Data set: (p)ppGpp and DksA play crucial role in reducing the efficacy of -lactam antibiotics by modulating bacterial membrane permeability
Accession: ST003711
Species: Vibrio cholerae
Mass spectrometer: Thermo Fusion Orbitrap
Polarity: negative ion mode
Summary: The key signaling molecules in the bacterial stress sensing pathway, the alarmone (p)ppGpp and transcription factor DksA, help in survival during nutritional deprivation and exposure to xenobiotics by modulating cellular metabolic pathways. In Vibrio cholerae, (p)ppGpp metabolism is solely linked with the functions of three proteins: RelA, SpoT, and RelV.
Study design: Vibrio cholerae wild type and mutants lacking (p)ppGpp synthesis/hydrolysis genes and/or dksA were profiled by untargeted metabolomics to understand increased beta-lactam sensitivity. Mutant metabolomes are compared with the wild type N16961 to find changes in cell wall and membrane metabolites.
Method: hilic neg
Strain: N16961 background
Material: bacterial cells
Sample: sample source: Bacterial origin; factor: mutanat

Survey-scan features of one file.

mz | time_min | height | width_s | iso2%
466.8410 | 5.64 | 1.5e4 | 12 | -
212.0331 | 5.64 | 1.5e4 | 12 | -
454.9768 | 5.64 | 1.4e4 | 9 | -
602.9824 | 5.64 | 1.4e4 | 7 | -
329.0047 | 5.64 | 1.2e4 | 9 | -
440.9974 | 5.64 | 1.1e4 | 9 | -
376.9347 | 5.64 | 9.8e3 | 9 | -
246.9000 | 5.64 | 9.8e3 | 14 | -
490.8856 | 5.64 | 9.1e3 | 7 | -
542.7710 | 5.64 | 8.9e3 | 11 | -
302.8615 | 5.64 | 8.9e3 | 21 | -
470.8354 | 5.64 | 7.6e3 | 11 | -
133.0304 | 5.64 | 7.1e3 | 11 | -
203.1037 | 5.64 | 7.0e3 | 9 | -
514.9305 | 5.64 | 6.9e3 | 7 | -
378.9317 | 5.64 | 6.8e3 | 9 | -
252.9734 | 5.64 | 6.6e3 | 16 | -
418.9505 | 5.64 | 6.2e3 | 7 | -
540.7737 | 5.64 | 6.1e3 | 7 | -
210.9999 | 5.64 | 5.8e3 | 12 | -
135.0207 | 5.64 | 5.8e3 | 9 | -
117.0078 | 5.64 | 5.8e3 | 9 | -
396.9029 | 5.64 | 5.8e3 | 9 | -
452.8643 | 5.64 | 5.6e3 | 9 | -
492.8829 | 5.64 | 5.6e3 | 7 | -
366.9244 | 5.64 | 5.1e3 | 16 | -
124.0020 | 5.64 | 5.1e3 | 16 | -
159.0774 | 5.67 | 2.4e4 | 25 | -
215.9368 | 5.67 | 1.7e4 | 27 | -
236.9714 | 5.67 | 1.4e4 | 53 | -
174.9924 | 5.67 | 1.4e4 | 35 | -
358.1985 | 5.67 | 1.0e4 | 12 | -
392.7681 | 5.67 | 8.6e3 | 21 | -
277.0865 | 5.67 | 7.4e3 | 9 | -
214.9600 | 5.67 | 6.9e3 | 9 | -
338.9294 | 5.70 | 9.3e3 | 32 | -
366.1408 | 5.70 | 5.3e3 | 12 | -
136.0402 | 5.70 | 5.3e3 | 34 | -
201.0255 | 5.73 | 6.2e4 | 53 | -
145.0141 | 5.73 | 3.6e4 | 11 | -
192.9586 | 5.73 | 1.6e4 | 48 | -
244.0828 | 5.73 | 1.5e4 | 11 | -
118.9694 | 5.73 | 1.4e4 | 18 | -
202.0263 | 5.73 | 9.7e3 | 41 | -
338.7754 | 5.73 | 7.2e3 | 19 | -
194.9557 | 5.73 | 6.1e3 | 34 | -
296.9189 | 5.73 | 6.0e3 | 25 | -
151.0399 | 5.73 | 5.4e3 | 41 | -
330.6999 | 5.73 | 5.4e3 | 12 | -
326.1108 | 5.73 | 5.1e3 | 11 | -
275.0542 | 5.76 | 1.2e4 | 12 | -
295.0340 | 5.76 | 1.1e4 | 12 | -
254.9681 | 5.76 | 1.1e4 | 32 | -
314.7310 | 5.76 | 9.3e3 | 14 | -
125.0355 | 5.76 | 8.7e3 | 90 | -
331.0107 | 5.76 | 8.3e3 | 11 | -
173.0818 | 5.76 | 7.4e3 | 57 | -
320.7469 | 5.76 | 6.5e3 | 35 | -
335.0389 | 5.76 | 6.2e3 | 14 | -
336.7781 | 5.76 | 5.9e3 | 14 | -
264.8429 | 5.76 | 5.9e3 | 14 | -
112.0402 | 5.76 | 5.8e3 | 35 | -
162.9398 | 5.76 | 5.3e3 | 9 | -
396.6767 | 5.76 | 5.2e3 | 9 | -
173.0931 | 5.76 | 5.1e3 | 7 | -
390.6611 | 5.76 | 5.0e3 | 11 | -
328.8174 | 5.76 | 5.0e3 | 12 | -
96.9219 | 5.76 | 5.0e3 | 9 | -
185.0455 | 5.79 | 6.1e4 | 11 | -
141.0556 | 5.79 | 5.1e4 | 11 | -
97.0657 | 5.79 | 4.2e4 | 11 | -
128.9594 | 5.79 | 3.7e4 | 11 | -
135.9207 | 5.79 | 1.9e4 | 14 | -
223.0015 | 5.79 | 1.6e4 | 11 | -
296.9341 | 5.79 | 1.2e4 | 9 | -
204.0336 | 5.79 | 9.0e3 | 9 | -
294.9032 | 5.79 | 8.7e3 | 14 | -
286.8900 | 5.79 | 8.1e3 | 14 | -
175.0724 | 5.79 | 7.5e3 | 7 | -
312.7338 | 5.79 | 7.5e3 | 14 | -
346.7888 | 5.79 | 7.2e3 | 19 | -
370.8514 | 5.79 | 6.9e3 | 11 | -
238.9941 | 5.79 | 6.2e3 | 16 | -
134.9255 | 5.79 | 5.8e3 | 12 | -
328.9007 | 5.79 | 5.7e3 | 34 | -
298.7570 | 5.79 | 5.6e3 | 12 | -
394.8960 | 5.79 | 5.4e3 | 14 | -
165.0406 | 5.82 | 1.6e4 | 23 | -
310.9943 | 5.82 | 1.1e4 | 12 | -
240.7983 | 5.82 | 9.1e3 | 12 | -
344.7914 | 5.82 | 8.2e3 | 12 | -
384.8672 | 5.82 | 7.9e3 | 12 | -
112.0232 | 5.82 | 7.6e3 | 110 | -
124.0402 | 5.82 | 7.1e3 | 37 | -
299.0111 | 5.82 | 6.4e3 | 7 | -
310.9346 | 5.82 | 6.1e3 | 14 | -
360.8226 | 5.82 | 6.1e3 | 12 | -
352.9451 | 5.82 | 5.6e3 | 21 | -
272.8562 | 5.82 | 5.4e3 | 12 | -
127.0763 | 5.82 | 5.3e3 | 62 | -
382.8865 | 5.82 | 5.2e3 | 18 | -
272.8744 | 5.82 | 5.1e3 | 14 | -
418.7239 | 5.82 | 4.9e3 | 9 | -
116.9723 | 5.85 | 3.2e4 | 19 | -
188.9362 | 5.85 | 2.9e4 | 7 | -
134.9432 | 5.85 | 2.5e4 | 39 | -
227.0329 | 5.85 | 1.7e4 | 11 | -
158.9950 | 5.85 | 1.2e4 | 50 | -
270.8587 | 5.85 | 1.1e4 | 14 | -
368.8358 | 5.85 | 8.7e3 | 14 | -
360.1778 | 5.85 | 8.5e3 | 9 | -
262.8456 | 5.85 | 8.0e3 | 12 | -
229.0300 | 5.85 | 5.6e3 | 9 | -
135.9708 | 5.85 | 5.4e3 | 9 | -
161.0090 | 5.85 | 5.0e3 | 11 | -
121.9439 | 5.85 | 5.0e3 | 11 | -
784.1505 | 5.88 | 3.4e4 | 9 | -
98.9667 | 5.88 | 3.4e4 | 21 | -
330.1673 | 5.88 | 1.6e4 | 21 | -
418.5611 | 5.88 | 1.1e4 | 12 | -
132.0665 | 5.88 | 8.3e3 | 12 | -
158.0457 | 5.88 | 8.1e3 | 11 | -
427.2201 | 5.88 | 6.1e3 | 9 | -
370.8335 | 5.88 | 6.1e3 | 12 | -
155.0461 | 5.88 | 6.0e3 | 46 | -
248.8115 | 5.88 | 6.0e3 | 14 | -
159.0662 | 5.88 | 5.9e3 | 48 | -
159.9922 | 5.88 | 5.1e3 | 42 | -
435.2697 | 5.88 | 4.9e3 | 32 | -
173.0091 | 5.90 | 6.3e4 | 12 | -
188.0564 | 5.90 | 4.5e4 | 7 | -
378.0979 | 5.90 | 2.5e4 | 12 | -
403.5558 | 5.90 | 2.4e4 | 11 | -
189.0881 | 5.90 | 1.7e4 | 9 | -
205.0830 | 5.90 | 1.7e4 | 12 | -
203.0561 | 5.90 | 1.5e4 | 7 | -
103.0399 | 5.90 | 1.3e4 | 11 | -
301.1520 | 5.90 | 9.0e3 | 11 | -
588.2532 | 5.90 | 8.9e3 | 7 | -
387.1887 | 5.90 | 8.7e3 | 18 | -
175.0611 | 5.90 | 5.8e3 | 34 | -
406.9668 | 5.93 | 6.4e4 | 7 | -
390.9930 | 5.93 | 3.8e4 | 7 | -
404.9877 | 5.93 | 2.6e4 | 7 | -
346.1622 | 5.93 | 1.6e4 | 21 | -
156.0302 | 5.93 | 1.5e4 | 7 | -
374.0871 | 5.93 | 1.3e4 | 11 | -
277.0866 | 5.93 | 1.0e4 | 7 | -
293.0993 | 5.96 | 5.2e4 | 12 | -
766.1084 | 5.96 | 5.0e4 | 9 | -
133.0333 | 5.96 | 4.8e4 | 14 | -
383.0525 | 5.96 | 4.8e4 | 9 | -
316.1516 | 5.96 | 3.5e4 | 19 | -
228.0489 | 5.96 | 2.9e4 | 16 | -
355.9794 | 5.96 | 2.3e4 | 7 | -
130.0395 | 5.96 | 2.2e4 | 12 | -
244.0140 | 5.96 | 2.0e4 | 14 | -
132.6071 | 5.96 | 1.9e4 | 11 | -
132.9962 | 5.96 | 1.9e4 | 14 | -
804.0643 | 5.96 | 1.8e4 | 7 | -
471.2391 | 5.96 | 1.7e4 | 7 | -
425.5690 | 5.96 | 1.6e4 | 9 | -
304.9918 | 5.96 | 1.6e4 | 5 | -
813.0661 | 5.96 | 1.3e4 | 7 | -
195.0510 | 5.96 | 1.2e4 | 9 | -
160.0251 | 5.96 | 1.2e4 | 11 | -
185.9998 | 5.96 | 1.2e4 | 14 | -
130.0509 | 5.96 | 1.2e4 | 12 | -
216.0990 | 5.96 | 1.1e4 | 12 | -
276.0550 | 5.96 | 1.1e4 | 14 | -
337.0447 | 5.96 | 1.0e4 | 9 | -
596.0208 | 5.96 | 8.9e3 | 9 | -
189.0404 | 5.96 | 8.8e3 | 11 | -
232.0941 | 5.96 | 7.0e3 | 9 | -
146.0243 | 5.99 | 6.3e4 | 9 | -
181.9860 | 5.99 | 6.3e4 | 9 | -
791.0839 | 5.99 | 5.7e4 | 11 | -
716.0518 | 5.99 | 5.5e4 | 7 | -
248.0777 | 5.99 | 5.1e4 | 9 | -
72.9929 | 5.99 | 4.6e4 | 12 | -
146.0664 | 5.99 | 4.1e4 | 14 | -
243.0624 | 5.99 | 3.6e4 | 7 | -
146.0292 | 5.99 | 3.3e4 | 7 | -
829.0400 | 5.99 | 3.3e4 | 9 | -
539.0094 | 5.99 | 3.2e4 | 10 | -
218.0671 | 5.99 | 3.0e4 | 11 | -
352.9970 | 5.99 | 2.9e4 | 9 | -
134.8660 | 5.99 | 2.7e4 | 18 | -
183.9707 | 5.99 | 2.6e4 | 12 | -
200.0564 | 5.99 | 2.6e4 | 11 | -
245.9713 | 5.99 | 2.4e4 | 12 | -
302.1360 | 5.99 | 1.7e4 | 14 | -
318.1309 | 5.99 | 1.7e4 | 11 | -
359.1574 | 5.99 | 1.7e4 | 9 | -
354.9940 | 5.99 | 1.7e4 | 9 | -
316.0803 | 5.99 | 1.6e4 | 11 | -
373.1730 | 5.99 | 1.6e4 | 14 | -
628.0569 | 5.99 | 1.6e4 | 7 | -
332.1466 | 5.99 | 1.5e4 | 14 | -
261.9868 | 5.99 | 1.5e4 | 11 | -
357.5223 | 5.99 | 1.2e4 | 7 | -
163.0248 | 5.99 | 1.2e4 | 14 | -
344.0330 | 5.99 | 1.0e4 | 9 | -
349.0185 | 5.99 | 9.5e3 | 21 | -
539.2656 | 5.99 | 9.2e3 | 9 | -
492.1838 | 5.99 | 8.0e3 | 12 | -
717.2954 | 6.02 | 5.2e4 | 9 | -
281.9694 | 6.02 | 5.0e4 | 11 | -
358.1439 | 6.02 | 3.4e4 | 7 | -
191.0673 | 6.02 | 2.9e4 | 7 | -
133.0283 | 6.02 | 2.8e4 | 14 | -
541.0249 | 6.02 | 1.9e4 | 9 | -
274.0571 | 6.02 | 1.9e4 | 9 | -
278.0884 | 6.02 | 1.7e4 | 9 | -
286.0699 | 6.02 | 1.6e4 | 7 | -
308.0991 | 6.02 | 1.6e4 | 9 | -
125.9001 | 6.02 | 1.5e4 | 18 | -
338.0262 | 6.02 | 1.4e4 | 12 | -
186.0174 | 6.02 | 1.4e4 | 9 | -
391.9559 | 6.02 | 1.1e4 | 14 | -
374.1571 | 6.02 | 1.1e4 | 9 | -
304.9142 | 6.02 | 9.9e3 | 11 | -
287.1363 | 6.02 | 8.6e3 | 11 | -
351.9976 | 6.02 | 6.7e3 | 11 | -
356.0156 | 6.05 | 6.4e4 | 12 | -
646.2581 | 6.05 | 4.8e4 | 9 | -
146.0233 | 6.05 | 3.5e4 | 12 | -
321.0496 | 6.05 | 2.8e4 | 10 | -
246.0620 | 6.05 | 2.8e4 | 9 | -
336.0605 | 6.05 | 2.0e4 | 9 | -
415.1126 | 6.05 | 2.0e4 | 9 | -
531.0651 | 6.05 | 1.8e4 | 11 | -
389.0792 | 6.05 | 1.5e4 | 9 | -
358.0911 | 6.05 | 1.4e4 | 7 | -
508.0378 | 6.05 | 1.3e4 | 9 | -
175.0248 | 6.05 | 8.1e3 | 9 | -
299.0999 | 6.05 | 7.6e3 | 11 | -
344.0402 | 6.08 | 5.7e4 | 11 | -
168.0278 | 6.08 | 4.8e4 | 16 | -
156.0665 | 6.08 | 4.6e4 | 18 | -
373.1003 | 6.08 | 4.3e4 | 12 | -
360.0703 | 6.08 | 3.4e4 | 7 | -
455.0976 | 6.08 | 3.2e4 | 18 | -
231.0987 | 6.08 | 3.1e4 | 7 | -
294.0833 | 6.08 | 3.0e4 | 7 | -
288.1203 | 6.08 | 2.9e4 | 12 | -
603.0040 | 6.08 | 2.7e4 | 9 | -
689.0880 | 6.08 | 2.1e4 | 7 | -
246.0175 | 6.08 | 2.0e4 | 18 | -
192.9907 | 6.08 | 1.8e4 | 11 | -
750.0576 | 6.08 | 1.5e4 | 7 | -
476.0745 | 6.08 | 1.5e4 | 9 | -
419.1073 | 6.08 | 1.4e4 | 9 | -
470.0818 | 6.08 | 1.4e4 | 9 | -
125.8990 | 6.08 | 1.4e4 | 19 | -
215.1037 | 6.08 | 1.4e4 | 10 | -
230.0671 | 6.08 | 1.4e4 | 18 | -
599.0303 | 6.08 | 1.3e4 | 7 | -
725.1176 | 6.08 | 1.3e4 | 9 | -
203.0673 | 6.08 | 1.2e4 | 14 | -
208.0017 | 6.08 | 1.1e4 | 14 | -
308.0725 | 6.08 | 1.1e4 | 9 | -
276.0727 | 6.08 | 1.0e4 | 10 | -
186.0408 | 6.08 | 9.8e3 | 9 | -
146.1194 | 6.08 | 9.2e3 | 11 | -
145.9720 | 6.08 | 9.0e3 | 12 | -
273.1207 | 6.08 | 9.0e3 | 14 | -
102.0276 | 6.08 | 6.6e3 | 57 | -
281.9789 | 6.11 | 6.1e4 | 12 | -
726.2131 | 6.11 | 6.1e4 | 7 | -
88.9879 | 6.11 | 5.4e4 | 19 | -
165.0193 | 6.11 | 5.0e4 | 42 | -
134.8646 | 6.11 | 4.7e4 | 16 | -
145.5776 | 6.11 | 4.6e4 | 5 | -
806.3432 | 6.11 | 4.6e4 | 9 | -
123.9020 | 6.11 | 4.4e4 | 16 | -
173.0567 | 6.11 | 4.3e4 | 14 | -
260.0890 | 6.11 | 4.2e4 | 9 | -
330.0611 | 6.11 | 3.8e4 | 11 | -
475.1307 | 6.11 | 3.6e4 | 9 | -
417.0918 | 6.11 | 3.4e4 | 9 | -
298.0335 | 6.11 | 3.2e4 | 5 | -
620.0542 | 6.11 | 2.9e4 | 5 | -
495.1015 | 6.11 | 2.9e4 | 7 | -
118.9985 | 6.11 | 2.8e4 | 12 | -
379.0829 | 6.11 | 2.6e4 | 11 | -
274.1046 | 6.11 | 2.6e4 | 11 | -
447.1022 | 6.11 | 2.4e4 | 7 | -
136.8630 | 6.11 | 2.3e4 | 16 | -
493.1089 | 6.11 | 1.9e4 | 11 | -
266.0049 | 6.11 | 1.8e4 | 9 | -
98.9557 | 6.11 | 1.5e4 | 11 | -
230.0074 | 6.11 | 1.4e4 | 14 | -
94.0660 | 6.11 | 1.4e4 | 14 | -
143.0349 | 6.11 | 1.3e4 | 21 | -
135.0300 | 6.11 | 1.3e4 | 14 | -
451.9773 | 6.11 | 1.1e4 | 9 | -
317.0395 | 6.11 | 8.0e3 | 9 | -
512.5740 | 6.11 | 7.9e3 | 12 | -
137.0354 | 6.11 | 7.5e3 | 7 | -
383.0151 | 6.14 | 5.8e4 | 12 | -
618.0860 | 6.14 | 5.5e4 | 11 | -
326.9796 | 6.14 | 5.4e4 | 9 | -
160.0614 | 6.14 | 5.2e4 | 12 | -
387.1146 | 6.14 | 3.9e4 | 11 | -
179.0197 | 6.14 | 3.9e4 | 18 | -
304.1152 | 6.14 | 3.8e4 | 12 | -
268.9741 | 6.14 | 3.3e4 | 9 | -
405.0916 | 6.14 | 3.1e4 | 9 | -
463.0973 | 6.14 | 2.6e4 | 9 | -
385.0308 | 6.14 | 2.1e4 | 11 | -
394.0658 | 6.14 | 2.0e4 | 11 | -
443.0364 | 6.14 | 2.0e4 | 9 | -
367.1492 | 6.14 | 1.8e4 | 9 | -
765.1010 | 6.14 | 1.8e4 | 11 | -
398.0537 | 6.14 | 1.6e4 | 7 | -
272.0543 | 6.14 | 1.6e4 | 9 | -
735.3058 | 6.14 | 1.4e4 | 5 | -
588.0753 | 6.14 | 1.4e4 | 16 | -
242.9912 | 6.14 | 1.3e4 | 16 | -
420.9963 | 6.14 | 1.2e4 | 11 | -
213.0041 | 6.14 | 1.1e4 | 35 | -
347.0531 | 6.14 | 8.7e3 | 14 | -
495.0424 | 6.17 | 4.9e4 | 9 | -
516.0539 | 6.17 | 4.0e4 | 11 | -
363.6110 | 6.17 | 3.9e4 | 7 | -
196.9762 | 6.17 | 3.1e4 | 11 | -
248.9572 | 6.17 | 2.4e4 | 7 | -
576.0754 | 6.17 | 2.2e4 | 9 | -
287.0176 | 6.17 | 2.0e4 | 11 | -
348.6054 | 6.17 | 2.0e4 | 7 | -
518.0698 | 6.17 | 1.9e4 | 12 | -
271.0340 | 6.17 | 1.8e4 | 9 | -
378.9605 | 6.17 | 1.7e4 | 12 | -
289.1044 | 6.17 | 1.5e4 | 7 | -
427.0051 | 6.17 | 1.4e4 | 12 | -
664.2688 | 6.17 | 1.2e4 | 7 | -
499.1072 | 6.17 | 7.7e3 | 7 | -
588.6560 | 6.20 | 6.4e4 | 9 | -
268.9162 | 6.20 | 5.8e4 | 11 | -
442.0525 | 6.20 | 5.4e4 | 9 | -
482.1022 | 6.20 | 4.7e4 | 9 | -
553.0480 | 6.20 | 4.6e4 | 11 | -
483.0423 | 6.20 | 3.5e4 | 9 | -
472.0627 | 6.20 | 3.5e4 | 11 | -
291.0836 | 6.20 | 2.8e4 | 25 | -
261.0019 | 6.20 | 2.6e4 | 7 | -
258.9863 | 6.20 | 2.6e4 | 9 | -
436.9659 | 6.20 | 2.3e4 | 12 | -
372.6159 | 6.20 | 2.0e4 | 7 | -
319.0136 | 6.20 | 1.9e4 | 7 | -
485.0580 | 6.20 | 1.9e4 | 11 | -
438.9816 | 6.20 | 1.9e4 | 14 | -
304.9237 | 6.20 | 1.8e4 | 11 | -
461.0817 | 6.20 | 1.7e4 | 7 | -
497.0916 | 6.20 | 1.5e4 | 9 | -
360.9847 | 6.20 | 1.4e4 | 9 | -
319.0074 | 6.20 | 1.4e4 | 7 | -
417.0207 | 6.20 | 1.1e4 | 12 | -
329.0306 | 6.20 | 1.1e4 | 9 | -
492.0426 | 6.20 | 7.2e3 | 7 | -
645.1531 | 6.20 | 7.1e3 | 7 | -
201.0881 | 6.23 | 4.8e4 | 9 | -
310.9940 | 6.23 | 4.5e4 | 11 | -
530.0684 | 6.23 | 4.1e4 | 11 | -
638.0311 | 6.23 | 3.0e4 | 7 | -
270.9319 | 6.23 | 2.8e4 | 11 | -
444.0327 | 6.23 | 2.7e4 | 14 | -
328.9373 | 6.23 | 2.6e4 | 16 | -
288.9969 | 6.23 | 2.6e4 | 9 | -
456.0316 | 6.23 | 2.5e4 | 9 | -
479.0111 | 6.23 | 2.5e4 | 9 | -
306.9393 | 6.23 | 1.8e4 | 11 | -
496.9871 | 6.23 | 1.7e4 | 7 | -
543.0637 | 6.23 | 1.3e4 | 9 | -
361.0180 | 6.23 | 1.2e4 | 7 | -
336.9733 | 6.23 | 1.1e4 | 11 | -
368.0519 | 6.23 | 1.1e4 | 7 | -
130.0509 | 6.23 | 1.1e4 | 11 | -
230.5298 | 6.23 | 1.0e4 | 7 | -
334.1258 | 6.23 | 9.3e3 | 12 | -
273.0020 | 6.23 | 9.0e3 | 7 | -
461.0469 | 6.23 | 8.4e3 | 7 | -
227.1040 | 6.23 | 8.2e3 | 9 | -
254.9680 | 6.23 | 6.0e3 | 9 | -
358.0546 | 6.26 | 6.1e4 | 9 | -
421.0057 | 6.26 | 5.3e4 | 12 | -
294.9627 | 6.26 | 3.9e4 | 9 | -
604.0703 | 6.26 | 2.7e4 | 7 | -
164.0386 | 6.26 | 2.6e4 | 9 | -
306.0498 | 6.26 | 2.5e4 | 11 | -
136.9644 | 6.26 | 2.4e4 | 18 | -
426.0574 | 6.26 | 2.3e4 | 11 | -
426.0223 | 6.26 | 2.2e4 | 20 | -
560.0790 | 6.26 | 2.2e4 | 7 | -
354.9839 | 6.26 | 2.0e4 | 14 | -
254.9005 | 6.26 | 2.0e4 | 11 | -
116.9828 | 6.26 | 1.9e4 | 19 | -
526.9979 | 6.26 | 1.7e4 | 7 | -
411.0214 | 6.26 | 1.6e4 | 9 | -
